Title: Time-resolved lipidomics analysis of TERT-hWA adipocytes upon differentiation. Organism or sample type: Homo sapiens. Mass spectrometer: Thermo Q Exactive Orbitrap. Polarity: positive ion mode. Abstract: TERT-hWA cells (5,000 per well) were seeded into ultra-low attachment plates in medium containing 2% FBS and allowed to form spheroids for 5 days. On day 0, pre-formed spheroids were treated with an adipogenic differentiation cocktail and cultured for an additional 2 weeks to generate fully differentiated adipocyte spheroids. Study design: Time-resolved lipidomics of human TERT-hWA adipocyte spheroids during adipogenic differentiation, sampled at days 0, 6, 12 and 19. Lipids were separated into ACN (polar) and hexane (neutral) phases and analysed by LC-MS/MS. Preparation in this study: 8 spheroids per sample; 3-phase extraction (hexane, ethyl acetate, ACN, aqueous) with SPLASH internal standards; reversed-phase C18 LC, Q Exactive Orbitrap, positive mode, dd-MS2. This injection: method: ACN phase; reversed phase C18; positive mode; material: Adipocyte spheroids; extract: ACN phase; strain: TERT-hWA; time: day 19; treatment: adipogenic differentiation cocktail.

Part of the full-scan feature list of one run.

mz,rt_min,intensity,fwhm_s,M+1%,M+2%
321.2404,17.97,3.9e4,29,-,-
431.9180,18.01,1.2e5,907,-,-
319.2847,18.01,4.9e4,50,-,-
265.1051,18.01,4.0e4,21,-,-
328.2485,18.10,5.1e4,66,-,-
326.2544,18.10,4.8e4,136,-,-
304.2125,18.10,4.7e4,21,-,-
346.0322,18.10,4.3e4,93,-,-
328.3214,18.10,4.0e4,35,-,-
427.8472,18.14,4.7e4,109,-,-
285.1693,18.14,4.6e4,88,-,-
702.5373,18.19,4.9e4,120,-,-
337.1626,18.19,4.8e4,120,-,-
311.2205,18.19,4.4e4,40,-,-
495.8347,18.19,4.4e4,120,-,-
279.1210,18.19,4.2e4,66,-,-
536.8791,18.19,3.9e4,40,-,-
368.2921,18.19,3.7e4,24,-,-
441.2109,18.19,3.6e4,19,-,-
341.1945,18.23,4.8e4,181,-,-
399.2004,18.23,4.6e4,29,-,-
803.5444,18.23,4.4e4,19,-,-
286.2745,18.23,3.8e4,13,-,-
604.7910,18.28,4.2e4,66,-,-
322.2230,18.28,4.2e4,29,-,-
606.7882,18.28,4.2e4,21,-,-
703.8684,18.32,3.8e4,27,-,-
330.2643,18.37,4.8e4,32,-,-
321.2059,18.37,4.0e4,35,-,-
278.1317,18.41,4.9e4,205,-,-
954.7568,18.41,4.9e4,64,-,-
381.3413,18.41,4.9e4,37,-,-
432.9191,18.41,4.7e4,50,-,-
555.1775,18.41,3.8e4,24,-,-
306.2428,18.45,5.8e4,596,-,-
369.2980,18.45,4.2e4,16,-,-
348.2023,18.45,4.1e4,21,-,-
820.7352,18.50,1.5e5,24,50,-
264.9288,18.50,8.1e4,909,-,-
342.3007,18.54,4.2e4,66,-,-
289.1776,18.54,4.0e4,37,-,-
787.6223,18.59,9.6e4,13,-,-
393.2880,18.59,6.1e4,69,-,-
315.1499,18.59,3.9e4,21,-,-
341.2667,18.59,3.9e4,16,-,-
268.1993,18.59,3.8e4,21,-,-
844.7412,18.63,6.1e4,21,-,-
849.6956,18.63,5.5e4,19,-,-
304.2124,18.63,5.0e4,35,-,-
305.1724,18.63,4.5e4,45,-,-
344.0352,18.63,4.3e4,64,-,-
563.8227,18.63,4.1e4,19,-,-
740.6775,18.68,6.1e4,11,-,-
626.2126,18.68,5.5e4,637,-,-
544.8927,18.68,4.6e4,27,-,-
421.8890,18.68,4.6e4,64,-,-
279.1803,18.68,4.3e4,170,-,-
338.2321,18.68,4.1e4,40,-,-
420.2602,18.72,5.1e4,61,-,-
279.1210,18.72,4.7e4,21,-,-
1042.8037,18.76,4.6e4,32,-,-
431.2385,18.81,4.8e4,35,-,-
307.1521,18.85,3.7e4,24,-,-
309.2839,18.90,5.2e4,192,-,-
295.1897,18.90,3.6e4,24,-,-
514.8765,18.94,6.4e4,752,-,-
613.1838,18.94,4.8e4,53,-,-
330.2642,18.94,4.4e4,16,-,-
693.8377,18.94,4.4e4,29,-,-
628.1936,18.94,4.2e4,27,-,-
513.3719,18.99,6.3e4,224,-,-
283.1755,18.99,4.7e4,226,-,-
341.0938,18.99,3.9e4,43,-,-
427.8473,19.03,4.4e4,45,-,-
803.5442,19.03,4.4e4,48,-,-
339.1785,19.03,4.2e4,21,-,-
385.2925,19.07,3.7e4,43,-,-
563.3710,19.12,4.2e4,16,-,-
397.1841,19.16,5.8e4,251,-,-
322.2229,19.16,4.2e4,29,-,-
310.2008,19.21,4.7e4,35,-,-
470.8127,19.21,4.5e4,37,-,-
441.2107,19.21,4.1e4,21,-,-
538.1459,19.21,3.8e4,21,-,-
352.1032,19.25,7.0e4,744,-,-
625.8505,19.25,4.6e4,32,-,-
285.1695,19.25,4.3e4,53,-,-
439.8725,19.30,4.4e4,29,-,-
399.2005,19.30,4.3e4,32,-,-
258.2069,19.34,5.2e4,88,-,-
265.1051,19.34,5.1e4,56,-,-
468.8157,19.34,5.0e4,16,-,-
350.2178,19.34,4.4e4,43,-,-
544.8928,19.34,4.0e4,21,-,-
818.7820,19.38,8.2e4,848,-,-
693.8374,19.38,6.0e4,29,-,-
875.7113,19.38,5.9e4,11,-,-
400.8281,19.38,5.1e4,205,-,-
353.1574,19.38,5.1e4,149,-,-
703.8678,19.38,3.8e4,13,-,-
